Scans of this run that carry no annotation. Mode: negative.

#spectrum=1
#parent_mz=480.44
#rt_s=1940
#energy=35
Peak m/z | Abund [%]
:-: | :-:
406.00 | 100
437.01 | 100
338.42 | 77
360.79 | 73
391.80 | 73
224.01 | 70
333.81 | 52
462.93 | 50
461.80 | 50
433.77 | 49
458.95 | 46
395.95 | 41
420.29 | 41
441.02 | 40
396.75 | 38
334.71 | 38
470.87 | 37
307.22 | 35
471.51 | 32
327.22 | 30

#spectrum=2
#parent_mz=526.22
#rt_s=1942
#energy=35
Peak m/z | Abund [%]
:-: | :-:
481.80 | 100
310.01 | 68
503.46 | 56
482.84 | 39
507.99 | 38
461.65 | 33
463.02 | 32
368.92 | 26
517.04 | 23
479.99 | 23
489.96 | 14
454.83 | 10

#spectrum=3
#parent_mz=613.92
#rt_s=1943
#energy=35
Peak m/z | Abund [%]
:-: | :-:
567.77 | 100
607.12 | 50
546.12 | 36
582.78 | 18
569.05 | 14
463.68 | 12
595.86 | 10

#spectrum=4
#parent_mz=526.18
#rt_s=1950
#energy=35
Peak m/z | Abund [%]
:-: | :-:
497.59 | 100
507.91 | 82
508.68 | 79
480.94 | 77
482.56 | 74
506.90 | 58
427.05 | 46
516.97 | 41
481.88 | 27
480.10 | 25
454.26 | 18

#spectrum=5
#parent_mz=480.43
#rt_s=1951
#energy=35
Peak m/z | Abund [%]
:-: | :-:
433.79 | 100
462.91 | 68
434.98 | 53
387.94 | 50
455.07 | 39
392.78 | 29
436.71 | 27
419.14 | 19
462.18 | 16
280.25 | 14

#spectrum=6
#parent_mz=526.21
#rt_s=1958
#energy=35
Peak m/z | Abund [%]
:-: | :-:
468.78 | 100
457.73 | 66
437.97 | 66
453.05 | 51
489.85 | 45
503.56 | 22
458.56 | 22
366.14 | 19
480.67 | 19
376.29 | 12
292.35 | 10

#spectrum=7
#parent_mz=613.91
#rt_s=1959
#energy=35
Peak m/z | Abund [%]
:-: | :-:
567.58 | 100
605.72 | 48
545.48 | 48
435.69 | 39
523.50 | 29
457.89 | 29
583.27 | 17

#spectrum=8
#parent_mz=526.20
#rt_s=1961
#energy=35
Peak m/z | Abund [%]
:-: | :-:
488.60 | 100
507.59 | 77
516.80 | 57
457.66 | 50
510.99 | 41
480.91 | 38
479.83 | 36
503.11 | 33
437.90 | 20
442.10 | 17
517.90 | 17
490.47 | 16
437.03 | 14
482.03 | 12
412.52 | 9

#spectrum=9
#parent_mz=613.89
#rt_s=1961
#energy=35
Peak m/z | Abund [%]
:-: | :-:
591.52 | 100
590.87 | 56
545.67 | 31
570.12 | 27
484.29 | 24
342.04 | 18
572.93 | 14

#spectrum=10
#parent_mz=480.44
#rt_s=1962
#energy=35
Peak m/z | Abund [%]
:-: | :-:
434.92 | 100
433.96 | 82
480.78 | 82
400.16 | 64
425.07 | 60
460.48 | 48
443.93 | 48
435.89 | 39
423.76 | 27
394.73 | 23
436.53 | 20
471.55 | 20
408.87 | 18
355.35 | 13

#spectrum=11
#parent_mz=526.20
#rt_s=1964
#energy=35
Peak m/z | Abund [%]
:-: | :-:
438.20 | 100
480.01 | 97
517.83 | 78
507.82 | 71
379.93 | 61
468.57 | 59
366.41 | 47
381.11 | 40
451.78 | 36
446.34 | 33
525.88 | 26
481.89 | 24
480.94 | 21
503.66 | 17

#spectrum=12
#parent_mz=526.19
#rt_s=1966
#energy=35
Peak m/z | Abund [%]
:-: | :-:
479.75 | 100
507.65 | 67
482.99 | 55
526.36 | 40
370.23 | 24
341.81 | 21
482.12 | 19
298.16 | 14
465.03 | 11

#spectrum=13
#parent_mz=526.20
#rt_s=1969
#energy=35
Peak m/z | Abund [%]
:-: | :-:
507.74 | 100
451.73 | 16
479.92 | 12
380.86 | 12
482.10 | 11
503.41 | 11
508.95 | 9
464.28 | 8
488.22 | 8
483.00 | 8
480.76 | 7
436.04 | 4

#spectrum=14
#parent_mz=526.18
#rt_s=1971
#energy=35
Peak m/z | Abund [%]
:-: | :-:
511.96 | 100
516.77 | 62
479.87 | 42
437.21 | 33
468.74 | 24
436.47 | 18
458.01 | 18
468.06 | 18

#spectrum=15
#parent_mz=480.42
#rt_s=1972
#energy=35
Peak m/z | Abund [%]
:-: | :-:
435.27 | 100
433.98 | 76
456.93 | 65
461.81 | 54
456.14 | 44
390.53 | 29
461.15 | 27
357.76 | 25
436.74 | 23
433.30 | 23
412.89 | 20
463.02 | 18
349.17 | 17

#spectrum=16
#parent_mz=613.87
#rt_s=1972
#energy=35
Peak m/z | Abund [%]
:-: | :-:
582.23 | 100
528.91 | 54
561.66 | 31
493.21 | 29
557.07 | 21
491.15 | 18
567.56 | 17
595.35 | 16
585.33 | 16
579.64 | 15
434.73 | 11

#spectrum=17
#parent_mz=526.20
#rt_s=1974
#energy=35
Peak m/z | Abund [%]
:-: | :-:
516.78 | 100
480.76 | 69
481.68 | 60
517.78 | 48
507.57 | 30
463.87 | 24
480.08 | 22
497.53 | 21
502.89 | 19
483.04 | 12

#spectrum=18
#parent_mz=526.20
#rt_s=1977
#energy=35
Peak m/z | Abund [%]
:-: | :-:
489.03 | 100
457.90 | 46
479.92 | 36
481.86 | 30
465.18 | 20
490.53 | 17
509.15 | 15
482.73 | 15
507.93 | 14
486.69 | 14
458.89 | 11
383.03 | 10
435.27 | 9

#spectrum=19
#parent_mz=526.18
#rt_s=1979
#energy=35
Peak m/z | Abund [%]
:-: | :-:
508.05 | 100
502.22 | 55
480.48 | 55
519.37 | 31
437.09 | 24
511.46 | 22
510.80 | 21
435.68 | 19
452.70 | 17
464.11 | 16
469.90 | 13
518.03 | 13
508.82 | 12
353.76 | 12
482.73 | 12
446.56 | 11
479.78 | 11
525.87 | 11
457.96 | 10
464.96 | 10
258.13 | 10

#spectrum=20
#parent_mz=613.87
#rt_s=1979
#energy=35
Peak m/z | Abund [%]
:-: | :-:
579.89 | 100
581.75 | 98
595.22 | 95
437.50 | 81
539.39 | 79
604.84 | 78
569.62 | 78
567.96 | 74
578.00 | 43
596.51 | 31
522.81 | 28
274.72 | 26

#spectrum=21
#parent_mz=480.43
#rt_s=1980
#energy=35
Peak m/z | Abund [%]
:-: | :-:
457.14 | 100
412.00 | 63
434.93 | 51
349.99 | 43
390.02 | 34
321.90 | 29
397.86 | 29
461.92 | 18
281.10 | 17
462.57 | 11

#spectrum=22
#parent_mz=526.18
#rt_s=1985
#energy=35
Peak m/z | Abund [%]
:-: | :-:
480.08 | 100
435.71 | 46
516.82 | 44
508.04 | 16
489.54 | 15
302.08 | 12
458.11 | 12
482.84 | 9
458.99 | 9
462.76 | 6

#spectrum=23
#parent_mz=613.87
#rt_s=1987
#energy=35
Peak m/z | Abund [%]
:-: | :-:
595.28 | 100
596.41 | 70
560.72 | 50
551.88 | 43
585.56 | 41
569.17 | 35
568.03 | 27
591.28 | 27
566.78 | 20
570.67 | 18
532.64 | 18

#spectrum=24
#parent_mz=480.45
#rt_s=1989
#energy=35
Peak m/z | Abund [%]
:-: | :-:
461.76 | 100
401.36 | 96
433.61 | 81
365.77 | 67
432.03 | 62
264.05 | 45
436.90 | 35
450.16 | 35
471.51 | 34
384.26 | 31
463.06 | 31
391.58 | 24
418.01 | 24
373.39 | 21
463.83 | 20
412.03 | 20
405.84 | 16

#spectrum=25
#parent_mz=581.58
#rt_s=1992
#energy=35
Peak m/z | Abund [%]
:-: | :-:
535.83 | 100
563.87 | 65
549.80 | 36
538.25 | 31
509.44 | 26
250.27 | 25
552.70 | 22
522.91 | 20
562.66 | 19
435.93 | 15
534.79 | 13
279.24 | 13

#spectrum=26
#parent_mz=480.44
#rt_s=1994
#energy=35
Peak m/z | Abund [%]
:-: | :-:
396.19 | 100
435.82 | 71
452.99 | 62
457.88 | 62
378.83 | 59
466.03 | 50
464.10 | 45
433.86 | 36
405.79 | 34
462.71 | 33
313.78 | 31
470.97 | 25
407.91 | 23
348.79 | 23
412.58 | 22
436.76 | 19

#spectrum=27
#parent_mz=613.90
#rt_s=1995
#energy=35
Peak m/z | Abund [%]
:-: | :-:
590.71 | 100
591.56 | 78
487.88 | 48
474.69 | 33
521.84 | 27
538.06 | 14

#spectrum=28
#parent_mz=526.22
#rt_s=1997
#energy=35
Peak m/z | Abund [%]
:-: | :-:
458.24 | 100
508.34 | 38
517.40 | 25
480.67 | 23
442.20 | 23
396.18 | 21
512.13 | 18
261.20 | 17
440.37 | 15
482.88 | 14
486.37 | 14
413.99 | 11

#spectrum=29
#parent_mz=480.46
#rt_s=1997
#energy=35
Peak m/z | Abund [%]
:-: | :-:
434.10 | 100
390.71 | 78
367.04 | 53
388.27 | 38
369.23 | 36
471.28 | 32
443.98 | 29
435.24 | 25
435.85 | 24
418.36 | 23
449.14 | 23
373.01 | 18
289.10 | 17
462.85 | 14
225.85 | 9

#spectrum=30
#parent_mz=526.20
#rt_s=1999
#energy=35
Peak m/z | Abund [%]
:-: | :-:
517.88 | 100
516.91 | 87
503.87 | 59
436.70 | 32
480.99 | 31
446.15 | 29
497.13 | 27
506.82 | 18
508.53 | 16

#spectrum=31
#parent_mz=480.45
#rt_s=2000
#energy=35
Peak m/z | Abund [%]
:-: | :-:
471.84 | 100
436.89 | 97
435.00 | 77
461.92 | 68
457.84 | 61
470.79 | 54
433.74 | 40
411.82 | 40
414.15 | 35
387.88 | 33

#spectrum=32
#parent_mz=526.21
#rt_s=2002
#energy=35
Peak m/z | Abund [%]
:-: | :-:
480.01 | 100
503.04 | 58
507.89 | 51
294.02 | 44
510.87 | 40
492.86 | 36
454.48 | 21
497.39 | 17
433.76 | 15
508.97 | 14

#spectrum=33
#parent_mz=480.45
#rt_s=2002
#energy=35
Peak m/z | Abund [%]
:-: | :-:
436.08 | 100
462.27 | 90
391.76 | 70
435.03 | 31
480.66 | 25
406.87 | 23
443.94 | 20
451.98 | 15
433.86 | 12

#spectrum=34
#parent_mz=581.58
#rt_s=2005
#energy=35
Peak m/z | Abund [%]
:-: | :-:
535.73 | 100
563.84 | 57
549.45 | 49
581.69 | 44
497.93 | 39
467.40 | 39
540.06 | 39
514.23 | 31
571.91 | 22
561.06 | 19
491.82 | 18
457.35 | 17
534.82 | 11

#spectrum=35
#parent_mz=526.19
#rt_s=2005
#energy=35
Peak m/z | Abund [%]
:-: | :-:
507.81 | 100
502.63 | 76
445.82 | 66
479.89 | 62
503.65 | 35
463.99 | 33
480.96 | 29
383.37 | 27
441.14 | 18
481.89 | 18
482.49 | 18
509.00 | 8

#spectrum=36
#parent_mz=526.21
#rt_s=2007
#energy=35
Peak m/z | Abund [%]
:-: | :-:
479.89 | 100
517.41 | 80
435.60 | 64
507.84 | 41
452.94 | 37
265.12 | 29
423.64 | 27
427.69 | 19
465.77 | 19
482.72 | 18
457.65 | 14

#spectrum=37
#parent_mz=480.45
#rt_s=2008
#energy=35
Peak m/z | Abund [%]
:-: | :-:
462.10 | 100
434.01 | 50
434.93 | 38
435.94 | 35
452.71 | 33
412.82 | 28
418.98 | 19
471.83 | 16
364.63 | 16
232.19 | 15
204.93 | 14
443.99 | 13
261.06 | 11
423.22 | 10
353.77 | 9

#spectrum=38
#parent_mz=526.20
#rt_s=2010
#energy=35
Peak m/z | Abund [%]
:-: | :-:
502.83 | 100
489.93 | 37
507.66 | 31
479.96 | 26
441.69 | 24
495.78 | 24
430.11 | 11
486.14 | 11
437.88 | 10

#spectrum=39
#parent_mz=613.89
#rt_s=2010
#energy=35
Peak m/z | Abund [%]
:-: | :-:
595.61 | 100
567.94 | 59
553.29 | 44
539.44 | 39
527.07 | 37
403.28 | 34
318.06 | 27
569.84 | 16

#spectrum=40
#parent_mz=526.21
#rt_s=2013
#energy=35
Peak m/z | Abund [%]
:-: | :-:
484.67 | 100
493.79 | 83
482.57 | 67
507.93 | 47
509.13 | 42
446.69 | 28
485.80 | 20
476.64 | 16
379.97 | 8
480.21 | 8

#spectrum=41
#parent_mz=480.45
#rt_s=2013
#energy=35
Peak m/z | Abund [%]
:-: | :-:
463.04 | 100
398.27 | 26
436.02 | 26
436.95 | 24
395.10 | 23
345.87 | 18
480.10 | 18
182.96 | 18
452.31 | 15
450.93 | 14
461.93 | 11
433.99 | 10
471.19 | 9
417.68 | 9
351.57 | 6

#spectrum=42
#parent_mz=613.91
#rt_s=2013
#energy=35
Peak m/z | Abund [%]
:-: | :-:
518.17 | 100
595.86 | 96
567.87 | 90
604.26 | 58
595.23 | 37
582.17 | 29
525.05 | 28
529.91 | 24
596.84 | 19

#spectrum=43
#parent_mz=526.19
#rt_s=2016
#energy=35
Peak m/z | Abund [%]
:-: | :-:
504.73 | 100
393.82 | 89
508.73 | 64
483.23 | 63
395.98 | 58
443.20 | 58
479.92 | 49
458.03 | 43
423.89 | 38
507.86 | 38
382.08 | 22

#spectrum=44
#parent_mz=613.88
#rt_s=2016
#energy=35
Peak m/z | Abund [%]
:-: | :-:
604.35 | 100
514.05 | 96
591.18 | 90
595.70 | 62
590.14 | 35
567.97 | 21
528.06 | 20
466.72 | 17
504.52 | 17
400.81 | 12

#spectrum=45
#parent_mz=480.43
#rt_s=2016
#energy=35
Peak m/z | Abund [%]
:-: | :-:
461.83 | 100
406.70 | 57
450.16 | 54
470.94 | 50
436.42 | 44
407.89 | 43
289.33 | 40
420.71 | 31
379.93 | 31
392.86 | 30
444.34 | 30
422.84 | 28
416.07 | 26
440.94 | 24
335.93 | 23
433.79 | 21

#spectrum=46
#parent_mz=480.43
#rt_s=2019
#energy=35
Peak m/z | Abund [%]
:-: | :-:
462.47 | 100
434.19 | 97
456.86 | 82
436.73 | 77
471.00 | 56
435.73 | 37
457.75 | 24
480.72 | 18
384.08 | 16
267.09 | 14
242.10 | 14
411.77 | 12
443.94 | 10
223.96 | 8

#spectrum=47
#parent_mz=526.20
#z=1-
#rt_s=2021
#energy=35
Peak m/z | Abund [%]
:-: | :-:
496.41 | 100
508.12 | 96
499.37 | 94
452.27 | 67
495.21 | 53
497.20 | 51
479.92 | 51
457.82 | 47
357.09 | 37
389.61 | 33
441.92 | 31
434.02 | 31
399.89 | 29
468.96 | 21
367.91 | 19
480.76 | 18

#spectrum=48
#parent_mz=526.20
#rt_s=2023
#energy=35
Peak m/z | Abund [%]
:-: | :-:
507.77 | 100
479.73 | 21
457.96 | 17
480.44 | 14
498.26 | 9
511.81 | 9
516.62 | 9
464.04 | 9
441.73 | 7
486.31 | 7
409.82 | 5
359.01 | 5

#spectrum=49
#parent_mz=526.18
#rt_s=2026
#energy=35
Peak m/z | Abund [%]
:-: | :-:
479.96 | 100
508.38 | 76
466.34 | 66
488.14 | 65
438.75 | 35
485.76 | 31
452.37 | 25
383.93 | 23
371.14 | 23
441.73 | 16
454.03 | 16
465.14 | 9
486.37 | 8

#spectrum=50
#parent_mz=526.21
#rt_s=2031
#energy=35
Peak m/z | Abund [%]
:-: | :-:
508.06 | 100
459.06 | 84
454.94 | 80
479.86 | 65
457.85 | 63
525.87 | 38
497.08 | 36
441.85 | 35
482.11 | 29
484.01 | 25
485.95 | 25
517.23 | 24
429.72 | 23

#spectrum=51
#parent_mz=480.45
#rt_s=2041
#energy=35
Peak m/z | Abund [%]
:-: | :-:
461.68 | 100
433.68 | 43
456.90 | 36
434.35 | 29
396.91 | 21
462.96 | 19
471.81 | 15
446.03 | 15
470.82 | 13
436.64 | 10
453.53 | 8
369.11 | 8
473.56 | 7
395.86 | 5
281.83 | 5

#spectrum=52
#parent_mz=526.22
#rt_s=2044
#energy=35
Peak m/z | Abund [%]
:-: | :-:
507.85 | 100
451.94 | 79
465.16 | 78
481.19 | 57
480.05 | 48
497.75 | 44
438.70 | 43
436.96 | 24
508.46 | 22
450.82 | 20
435.85 | 20

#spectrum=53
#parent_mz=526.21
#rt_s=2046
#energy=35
Peak m/z | Abund [%]
:-: | :-:
507.52 | 100
496.27 | 76
508.38 | 62
438.61 | 41
480.22 | 40
518.01 | 30
502.79 | 12

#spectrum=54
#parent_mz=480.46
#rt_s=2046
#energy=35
Peak m/z | Abund [%]
:-: | :-:
436.04 | 100
444.95 | 80
480.31 | 76
420.09 | 71
433.93 | 68
412.23 | 57
383.53 | 54
334.33 | 42
418.03 | 36
456.88 | 31
371.50 | 30
407.11 | 28
349.02 | 26
347.07 | 26
365.39 | 26
436.90 | 20

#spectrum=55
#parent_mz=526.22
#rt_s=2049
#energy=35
Peak m/z | Abund [%]
:-: | :-:
479.95 | 100
485.84 | 68
482.04 | 51
458.96 | 34
463.22 | 33
498.72 | 32
299.41 | 28
511.54 | 27
457.67 | 23
464.01 | 21
508.95 | 17
508.20 | 17
489.96 | 15
464.78 | 13

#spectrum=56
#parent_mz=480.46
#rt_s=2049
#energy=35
Peak m/z | Abund [%]
:-: | :-:
433.99 | 100
414.93 | 72
471.30 | 69
420.81 | 43
412.97 | 41
396.20 | 37
434.89 | 30
457.33 | 27
461.94 | 26
412.01 | 22
463.51 | 17
465.84 | 17
423.94 | 17
480.61 | 12
364.31 | 12

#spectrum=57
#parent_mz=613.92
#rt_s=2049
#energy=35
Peak m/z | Abund [%]
:-: | :-:
478.32 | 100
567.74 | 85
552.26 | 76
591.60 | 70
590.99 | 53
605.41 | 44
614.24 | 41
450.78 | 36
430.27 | 23
524.13 | 20
577.78 | 17
464.15 | 14
525.73 | 12

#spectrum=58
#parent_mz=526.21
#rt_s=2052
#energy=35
Peak m/z | Abund [%]
:-: | :-:
479.96 | 100
517.54 | 67
507.80 | 62
518.61 | 47
412.94 | 32
304.81 | 28
509.73 | 23
502.60 | 20

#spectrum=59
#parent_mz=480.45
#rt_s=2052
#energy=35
Peak m/z | Abund [%]
:-: | :-:
462.20 | 100
434.17 | 74
435.16 | 72
454.71 | 69
412.33 | 60
471.93 | 53
281.00 | 34
462.84 | 33
433.32 | 31
388.57 | 27
347.98 | 25
444.22 | 23
393.84 | 21
461.52 | 20
437.47 | 19
284.27 | 18
235.07 | 12
436.00 | 12
442.05 | 11
333.87 | 10
443.19 | 9

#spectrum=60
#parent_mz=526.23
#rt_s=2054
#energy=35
Peak m/z | Abund [%]
:-: | :-:
498.86 | 100
479.86 | 71
454.65 | 52
480.95 | 50
493.61 | 41
458.74 | 41
441.85 | 41
508.22 | 35

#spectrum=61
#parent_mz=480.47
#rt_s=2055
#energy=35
Peak m/z | Abund [%]
:-: | :-:
462.22 | 100
438.41 | 52
434.82 | 50
433.77 | 42
436.03 | 31
311.95 | 24
366.93 | 23
463.01 | 19
385.14 | 17
322.09 | 16
334.28 | 15
411.94 | 15
393.94 | 12
391.99 | 11
308.17 | 10
408.03 | 9
436.79 | 9
223.16 | 7

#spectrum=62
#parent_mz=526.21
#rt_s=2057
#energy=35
Peak m/z | Abund [%]
:-: | :-:
507.81 | 100
526.35 | 52
467.75 | 49
503.04 | 46
454.86 | 29
508.97 | 27
441.67 | 22
510.95 | 18
480.73 | 13
435.19 | 11
458.18 | 9
516.74 | 9
482.88 | 8

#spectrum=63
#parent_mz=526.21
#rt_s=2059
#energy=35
Peak m/z | Abund [%]
:-: | :-:
479.68 | 100
503.24 | 70
507.89 | 65
497.38 | 63
516.93 | 49
504.79 | 43
482.63 | 42
485.25 | 40
481.94 | 29
484.62 | 28
480.80 | 26
458.07 | 25
392.87 | 15
437.94 | 15

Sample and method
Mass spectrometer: LTQ-FT (Thermo Fisher Scientific)
Sample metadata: blank injection
Study: LC-MS analysis of parsley
Accession: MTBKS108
